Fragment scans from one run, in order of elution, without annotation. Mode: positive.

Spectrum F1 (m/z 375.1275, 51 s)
strong (>30%): 185.0438 167.0320
medium (5-30%): 201.0717 199.0565 188.1292 149.0618 142.1232 123.0405
weak (<5%): 350.0909 346.0417 313.0471 272.0656 271.0132 270.0623 237.0266 215.0585 209.0000 200.0623 197.0776 186.0404 168.0345 166.1007 152.9964 146.9740 143.1248 141.0561 116.0643 105.0319

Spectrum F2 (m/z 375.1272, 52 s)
strong (>30%): 185.0425 167.0318
medium (5-30%): 199.0579 188.1279 168.0353 149.0614 142.1232 123.0417
weak (<5%): 327.0792 327.0422 311.0585 263.0694 221.0307 203.0535 201.0741 189.1326 186.0493 183.0008 173.0115 161.0820 149.0229 145.0469 143.1326 139.0362 129.0707 129.0225 124.0445 84.0828

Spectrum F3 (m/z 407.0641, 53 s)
strong (>30%): 343.0152 325.0013 271.9994 233.0791 154.9808
medium (5-30%): 345.0099 327.0072 326.0054 279.0441 271.0237 270.9853 268.9795 253.0126 234.9958 234.0860 232.0926 216.9788 213.0167 212.9530 209.9948 198.9707 189.9922 188.1309 172.9876 160.9897 146.9747 145.0484 109.0292

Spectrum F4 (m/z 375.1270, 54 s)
strong (>30%): 185.0431 167.0326
medium (5-30%): 201.0762 199.0590 188.1291 168.0370 142.1226 123.0428
weak (<5%): 327.0436 219.0189 203.0562 191.0204 186.0462 169.0352 149.0587 145.0494 141.0541 139.0390

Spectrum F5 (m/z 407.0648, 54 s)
strong (>30%): 343.0149 325.0024 273.0087 233.0787 216.9815
medium (5-30%): 344.0179 342.0069 326.0012 281.0129 271.9996 271.0223 253.9824 253.0180 247.0538 233.9806 230.0748 229.0727 221.0376 210.9990 198.9675 188.1263 164.9828 163.0757 154.9731 146.9757 132.9574 109.0279 83.0485

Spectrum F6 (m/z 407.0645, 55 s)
strong (>30%): 343.0158 342.0031 325.0026 273.0051 271.0276 216.9803 146.9720
medium (5-30%): 324.0089 300.9957 271.9954 268.9750 254.9968 234.9912 233.0797 233.0105 230.9975 227.0359 217.9829 212.9497 201.0083 188.1272 164.9819 160.9561 136.9690 127.0438 126.9516 100.9692 86.0969

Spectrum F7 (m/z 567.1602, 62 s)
strong (>30%): 359.0647 327.0425 309.0336 201.0070 182.9978 164.9871
medium (5-30%): 435.0623 420.9755 417.0468 395.0959 391.0872 377.0769 361.0754 345.0526 341.0448 333.0356 328.0384 319.0115 299.0449 283.0590 219.0165 215.0020 206.9234 202.0092 189.0093 139.0052 135.0127 120.9957

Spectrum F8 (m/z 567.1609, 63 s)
strong (>30%): 327.0395 219.0180 201.0077 182.9972
medium (5-30%): 454.0703 435.0648 377.0794 363.0602 360.0723 359.0646 346.0522 345.0489 341.0568 326.9963 309.0288 306.0475 224.0208 202.0169 182.9728 173.9929 164.9860 157.0211 152.0540 139.0078 129.0197 127.0390 120.9965 112.9899

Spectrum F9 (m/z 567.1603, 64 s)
strong (>30%): 359.0654 345.0506 327.0372 309.0319 219.0176 201.0069 182.9971 164.9868 139.0060 120.9945
medium (5-30%): 435.0718 391.0877 377.0803 363.0681 348.0367 346.0574 341.0594 328.0400 324.9958 310.0364 291.0189 272.0036 202.0123 186.9926 175.0259 157.0139 128.9637 120.0797

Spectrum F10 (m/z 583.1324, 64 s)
strong (>30%): 375.0352 343.0140 325.0026 146.9729
medium (5-30%): 407.0677 404.0821 393.0460 361.0108 357.0202 345.0159 344.0143 333.0264 326.0102 323.0089 306.9834 273.0053 271.0274 253.0176 250.9970 241.0130 234.9883 227.0362 218.9846 216.9819 198.9695 174.9917 154.9779 109.0274

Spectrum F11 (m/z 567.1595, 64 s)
strong (>30%): 359.0642 345.0527 327.0416 309.0326 219.0165 201.0065 182.9980 164.9865 120.9958
medium (5-30%): 453.0764 391.0908 378.0855 377.0747 375.0348 364.0610 360.0688 349.0386 346.0589 341.0564 329.0488 328.0507 310.0294 234.9907 182.9755 175.0265 157.0219 139.0059 109.0288

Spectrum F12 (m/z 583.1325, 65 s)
strong (>30%): 375.0374 343.0122 325.0017 216.9789 209.0258 198.9698
medium (5-30%): 407.0656 395.0453 393.0482 373.0342 361.0258 357.0214 356.0121 342.0027 268.9742 254.9937 253.0123 241.9867 229.0155 227.0354 201.0183 188.9865 182.9966 160.9535 154.9792 146.9766 136.9689 109.0281

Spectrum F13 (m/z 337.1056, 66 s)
strong (>30%): 337.1064
medium (5-30%): 201.0187 192.1033 166.0877 159.0791 145.0471 142.1228 135.0662 127.0373 120.0794 114.1040 83.0478
weak (<5%): 327.0466 281.1341 255.1001 247.0108 245.0244 236.0413 220.0202 197.0184 189.0359 175.0259 166.1167 157.0202 155.0731 144.0879 120.9944 84.0803

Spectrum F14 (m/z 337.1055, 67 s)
strong (>30%): 337.1077 192.1015
medium (5-30%): 266.1080 265.1690 262.9801 238.1130 219.0157 201.0099 193.1062 182.9948 179.0287 166.0869 159.0719 148.8254 148.0790 145.0533 136.9563 135.0684 127.0367 105.0352 89.9381 84.9601 83.0469 78.0295
weak (<5%): 174.0936 145.0157 105.0683 94.0635

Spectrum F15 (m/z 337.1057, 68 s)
strong (>30%): 337.1035
medium (5-30%): 327.0398 279.0374 277.0101 263.0742 262.9857 219.0148 215.0229 201.0103 193.1022 192.1011 182.9942 175.9932 174.0900 173.0275 168.0376 166.0882 164.9861 142.1235 139.0111 135.0708 127.0389 120.9918 120.0818 105.0366 99.0435 84.0834 83.0531

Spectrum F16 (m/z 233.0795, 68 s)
strong (>30%): 233.0825
medium (5-30%): 215.1031 208.9770 206.9933 202.1230 200.0765 197.0913 197.0224 187.9626 186.0614 181.0403 180.9772 180.0044 174.9929 158.0794 155.0663 149.0961 144.9621 128.0568 127.0440 126.0929 123.0864 113.0993 112.0755 100.9646 87.0582 86.0990

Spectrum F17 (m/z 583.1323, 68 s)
strong (>30%): 407.0639 375.0359 343.0134 325.0012 216.9810 154.9799
medium (5-30%): 377.0417 361.0277 357.0286 344.0177 319.0065 297.0101 274.0150 273.0050 268.9737 254.9947 253.0116 234.9862 227.0348 211.0067 198.9676 188.9841 160.9542 150.9677 146.9725 142.9455 136.9650 109.0302

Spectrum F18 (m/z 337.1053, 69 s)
strong (>30%): 337.1054
medium (5-30%): 327.0323 219.0203 192.1011 157.0191 150.9740 142.1199 120.0806 83.0467
weak (<5%): 309.0328 281.0336 279.0370 265.0191 262.9716 247.9903 244.9780 217.9874 205.9743 183.0000 182.1156 175.0244 173.0192 167.0938 164.9854 147.0459 139.0067 138.0888 106.0354

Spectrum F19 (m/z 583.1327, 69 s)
strong (>30%): 375.0386 343.0131 325.0020
medium (5-30%): 407.0661 406.0542 393.0434 376.0390 361.0183 359.0233 357.0257 344.0124 319.0183 273.0060 268.9747 254.9971 253.0159 227.0312 216.9781 212.9552 209.9971 198.9717 171.9822 164.9800 160.9516 154.9806 146.9726 142.9771 109.0280

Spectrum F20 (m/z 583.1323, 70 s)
strong (>30%): 407.0685 375.0353 343.0120 325.0028
medium (5-30%): 393.0560 376.0429 361.0201 344.0144 341.0164 326.0031 273.0079 271.0145 254.9925 253.0173 234.9965 227.0340 216.9769 198.9697 190.9644 172.9893 164.9832 160.9510 146.9749 138.0561 136.9656 134.9759 132.9587 109.0288

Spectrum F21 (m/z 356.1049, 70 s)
strong (>30%): 327.0408 263.0583 254.0555 219.0217 201.0085 183.0505 145.0502 127.0412 120.0787 105.0359
medium (5-30%): 345.1037 345.0435 309.0294 301.0378 299.0476 272.0583 270.0303 190.1081 182.9940 166.0847 164.9875 154.9798 149.0601 143.0710 139.0086 126.9694 120.9976 99.0430

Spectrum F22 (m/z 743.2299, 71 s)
strong (>30%): 485.0940 453.0717 391.0952 359.0691 345.0492 327.0386 309.0297 219.0172 164.9866
medium (5-30%): 503.0977 486.1014 471.0800 468.0928 467.0779 436.0612 435.0615 409.1039 377.0721 360.0695 328.0410 313.0249 310.0332 291.0209 265.0390 201.0072 182.9968 139.0079 120.9969

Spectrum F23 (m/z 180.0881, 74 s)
strong (>30%): 180.0901
medium (5-30%): 165.0437 164.1190 162.9712 162.0928 157.9767 146.9809 145.0902 145.0476 138.1013 137.0810 136.9088 135.0789 127.0403 123.0829 122.9196 116.9628 113.9648 112.0474 110.9595 100.9317 99.0420 98.9735 84.9593

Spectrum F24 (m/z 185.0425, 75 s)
strong (>30%): 84.9597
medium (5-30%): 185.0386 183.0305 181.0047 175.0275 168.9931 167.0322 164.0010 162.9906 160.9728 153.0535 149.1352 149.0482 146.9652 144.9846 142.9588 139.0752 138.0237 135.9881 127.0364 125.9906 114.1090 110.0362 106.0326 99.9465 97.9931 93.0267 79.0213

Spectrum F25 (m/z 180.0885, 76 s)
strong (>30%): 180.0892
medium (5-30%): 167.0350 162.0844 161.1078 161.0187 157.9750 152.1058 141.9543 140.0309 139.9801 136.9548 136.1160 135.0411 134.9625 132.9995 131.9765 130.0816 123.0424 119.0341 118.9427 114.0141 113.9604 110.0348 100.9889 98.0604 87.9467 86.9648 84.9583

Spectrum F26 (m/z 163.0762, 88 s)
strong (>30%): 163.0788 105.0338 84.9601
medium (5-30%): 150.9541 146.0537 146.0195 145.0149 143.9980 134.9579 133.0674 132.9519 130.9972 127.0797 120.9847 117.0538 115.0170 113.0203 110.9761 108.0074 107.0201 105.9568 100.0450 91.0558 86.9555 84.9383 77.0394 75.0474
weak (<5%): 108.9661

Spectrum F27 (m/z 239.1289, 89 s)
strong (>30%): 163.0740 105.0345
medium (5-30%): 215.0245 211.0194 202.0507 193.0102 192.0030 189.0714 183.9512 178.0654 177.1098 176.9853 173.1344 171.0272 169.0009 164.9812 164.0974 160.9854 160.0418 132.9906 129.1047 128.0425 125.0453 109.0619 90.0380 88.0452 86.0967 84.0797

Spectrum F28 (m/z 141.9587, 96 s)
strong (>30%): 84.9601
medium (5-30%): 141.9620 140.0307 135.0291 131.9743 131.0030 125.9876 125.0888 125.0580 125.0455 125.0233 119.0379 119.0118 115.9774 115.0770 114.9651 113.9627 113.0593 105.0392 100.9879 98.0388 97.9673 97.0630 96.9700 86.0592 86.0406
weak (<5%): 112.9580 82.9405

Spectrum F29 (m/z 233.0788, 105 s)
strong (>30%): 233.0802
medium (5-30%): 194.0913 193.0038 188.9995 181.0367 178.9985 174.9907 171.0737 167.0990 163.0255 162.9511 144.9611 131.9719 125.9876 117.9546 101.0669 91.0369 86.0954 84.9589 79.0507
weak (<5%): 216.0294 173.0794 169.1296 168.1395 128.9825 121.9593 98.9761 88.0735

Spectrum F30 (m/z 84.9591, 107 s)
strong (>30%): 84.9594
medium (5-30%): 77.6269

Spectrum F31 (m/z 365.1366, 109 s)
strong (>30%): 365.1335
medium (5-30%): 349.1418 321.0883 313.2074 310.1038 304.1107 296.0956 272.9909 255.9749 252.9985 239.0432 233.0824 231.0166 219.0770 217.0211 211.1421 211.0002 205.0234 204.9885 192.0490 191.0667 175.0214 170.0800 164.9827 155.0878 112.9913 105.0328 84.9594

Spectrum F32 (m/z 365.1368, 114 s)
strong (>30%): 365.1378
medium (5-30%): 311.1566 291.0327 279.9933 271.0045 263.9060 259.0617 246.9835 243.1014 225.0562 222.0729 221.1714 219.0800 210.0970 206.9917 205.9691 175.0903 149.9532 145.0789 141.0695 140.1070 131.0061 123.0750 114.1043 113.0893 86.0962 81.0676 77.0405

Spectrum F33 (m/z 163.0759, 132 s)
strong (>30%): 163.0781 105.0342 84.9586
medium (5-30%): 145.0166 125.9898 124.0358 112.0295 109.0769 106.0380 103.0425
weak (<5%): 93.0192

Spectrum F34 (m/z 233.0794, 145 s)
strong (>30%): 233.0814 87.0979
medium (5-30%): 214.1141 210.9763 197.1165 197.0558 187.1275 185.0570 180.9787 179.0699 177.0592 158.0977 145.0495 141.0151 130.0900 129.0772 128.9914 128.1054 113.9608 113.0597 112.9585 110.0790 98.0873 86.0976 86.0620 84.9584 84.0464 80.9631

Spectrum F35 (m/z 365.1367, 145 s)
strong (>30%): 365.1385 140.0690
medium (5-30%): 336.1057 334.1444 331.1680 312.1592 303.1295 281.1436 276.0653 276.0439 234.1404 233.0864 231.1018 226.0144 219.0698 215.1365 189.1288 176.1059 175.0849 171.0766 161.0529 156.0918 126.0886 116.0732 111.0476 105.0253 97.0297 86.0952

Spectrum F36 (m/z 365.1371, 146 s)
strong (>30%): 365.1382
medium (5-30%): 349.1715 331.0312 327.1639 307.2696 304.0977 293.1629 291.0845 253.0985 243.0958 230.0524 228.0929 187.0810 168.0603 149.0742 146.0660 140.1076 140.0720 135.0835 131.0658 129.1017 122.0593 121.0404 113.0725 113.0129 110.0746 86.0948 81.0581

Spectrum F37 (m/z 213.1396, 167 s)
strong (>30%): 213.1406 105.0697
medium (5-30%): 106.0730
weak (<5%): 195.0902 194.1584 194.1352 185.0483 179.1074 174.0541 170.1307 167.0735 154.1245 154.0954 152.1159 150.0627 149.1009 110.0601 109.0755 107.0500 105.0342 103.0552 99.0656 99.0438 96.0487 84.0420 81.0685 79.0543

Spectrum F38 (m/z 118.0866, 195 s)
strong (>30%): 118.0844
medium (5-30%): 105.0369 97.9904
weak (<5%): 115.0523 113.9578 104.0559 99.0792 96.0332 91.0001 89.0609 88.9998

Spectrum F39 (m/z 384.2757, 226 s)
strong (>30%): 384.2780
medium (5-30%): 366.2638 356.0610 349.1983 348.2438 315.7108 277.1711 261.1196 241.1405 221.0360 212.1030 197.0817 195.1343 183.1039 177.0414 163.1486 153.0956 135.1149 133.1043 132.0841 123.0764 122.1056 113.0592 97.0648 91.0559 86.0970 85.0278 81.0679

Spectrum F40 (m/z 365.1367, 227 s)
strong (>30%): 365.1341
medium (5-30%): 363.2329 363.1842 247.0870 209.1189 99.0458 86.0928
weak (<5%): 322.2172 317.1598 307.2024 271.1705 265.1372 264.2324 243.1518 243.1034 239.1230 211.0672 163.0791 162.0103 150.0934 142.1232 125.0996 116.0701 109.0612 105.0621 101.0962 88.0399 85.0654

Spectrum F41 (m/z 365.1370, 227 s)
strong (>30%): 365.1390
medium (5-30%): 363.2204 363.1765 321.6650 311.2168 297.1518 285.2266 259.1680 250.2194 208.1080 189.0908 177.0857 171.0956 166.1233 157.0834 145.1004 139.0823 137.0974 136.1110 133.1030 126.0907 124.0783 123.0399 122.0499 121.1031 109.1073 84.0820
weak (<5%): 152.0491

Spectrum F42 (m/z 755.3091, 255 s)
strong (>30%): 755.3093
medium (5-30%): 753.4530 752.4183 695.2816 575.2416 516.2521 515.2285 335.1691 314.1888 253.1626 231.0521 227.0531 195.1159 159.1066 153.0937 145.1022 144.1000 121.0652 83.0494
weak (<5%): 475.1610 395.7227 375.2124 235.1430 203.1442 155.0853 139.0790 129.0695 119.0853

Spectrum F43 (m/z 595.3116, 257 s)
strong (>30%): 595.3137 593.3266
medium (5-30%): 592.3552 592.3221 580.7767 562.3414 538.3003 409.2225 407.2092 404.1293 337.1045 313.1119 307.1161 279.1555 277.2131 267.1580 227.1326 209.0821 209.0018 187.0990 177.1290 171.1008 125.0959 123.0807 97.1035 95.0483 93.0717 81.0667

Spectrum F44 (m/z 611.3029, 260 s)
strong (>30%): 611.3102
medium (5-30%): 609.3935 609.3365 609.2916 609.2060 561.3190 437.2199 409.4411 407.9883 404.1859 373.1971 283.0871 268.0443 267.0973 256.1695 245.1525 227.1290 211.0920 197.0813 163.1117 161.0967 158.0980 157.1047 157.0862 119.0489 111.0802 95.0501 85.0301

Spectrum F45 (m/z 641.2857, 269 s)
strong (>30%): 641.2858 245.0705
medium (5-30%): 453.1776 301.0959 263.0816 227.1297 227.0599 209.0500 125.0972
weak (<5%): 639.3315 471.1851 454.1836 283.0910 265.0857 246.0732 233.0788 228.1362 228.0634 209.1137 191.0390 171.1004 171.0344 165.0214 153.0249 149.0959 131.0835 111.0805 107.0838

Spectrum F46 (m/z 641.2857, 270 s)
strong (>30%): 641.2870 245.0700
medium (5-30%): 471.1977 453.1823 319.1034 267.0879 263.0808 227.1273 227.0599 209.0493 125.1008
weak (<5%): 639.4093 639.3361 453.2324 425.2906 337.1035 303.1158 301.1018 269.0710 264.0770 228.1379 189.1092 189.0449 172.1090 171.0315 153.0921 135.1200 97.0991

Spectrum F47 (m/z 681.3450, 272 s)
strong (>30%): 681.3481
medium (5-30%): 679.4447 679.3839 678.4172 493.2265 441.9222 411.2365 407.1557 386.2121 386.1685 369.2375 366.1372 365.1355 338.1114 337.1015 335.2200 291.1141 229.1520 227.1274 227.0519 189.1125 185.1206 174.0160 171.1004 170.9772 133.1028 125.0968 111.0440

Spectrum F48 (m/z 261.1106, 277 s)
strong (>30%): 261.1140
medium (5-30%): 251.1497 225.1774 217.1181 216.0993 191.1450 174.9874 159.9801 159.9636 127.0779 112.9919
weak (<5%): 253.0455 221.0342 213.0895 209.1463 205.0024 182.9921 161.9878 153.1267 144.0867 142.0244 137.0926 128.0647 126.0325 114.0598 100.9908 95.0772 93.0746

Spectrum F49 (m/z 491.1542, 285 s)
strong (>30%): 334.0969
medium (5-30%): 335.1005 215.0227 197.0126 179.0023 160.9913 149.0601 105.0332
weak (<5%): 475.1051 371.0809 336.0947 267.0532 184.0735 150.0638 106.0368 77.0387

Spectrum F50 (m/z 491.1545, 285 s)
strong (>30%): 334.0974
medium (5-30%): 335.0991 215.0240 197.0115 179.0031 149.0604 105.0338
weak (<5%): 476.1126 475.1080 371.0804 336.0963 285.0633 267.0547 184.0720 160.9904 151.0674 150.0622 109.1027 106.0370 104.1076 77.0386

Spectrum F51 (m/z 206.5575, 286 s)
strong (>30%): 105.0344
medium (5-30%): 197.0075 179.0056 169.0925 160.9914 106.0382 84.9600 77.0389
weak (<5%): 194.0280 147.9816 128.9646

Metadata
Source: Homo sapiens
Instrument: maXis
Run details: clinical group: rotavirus vaccine responder; extract: 90% ethanol; material: stool; cesarean delivery: No; treatment: antibiotic use: <6 months
Study: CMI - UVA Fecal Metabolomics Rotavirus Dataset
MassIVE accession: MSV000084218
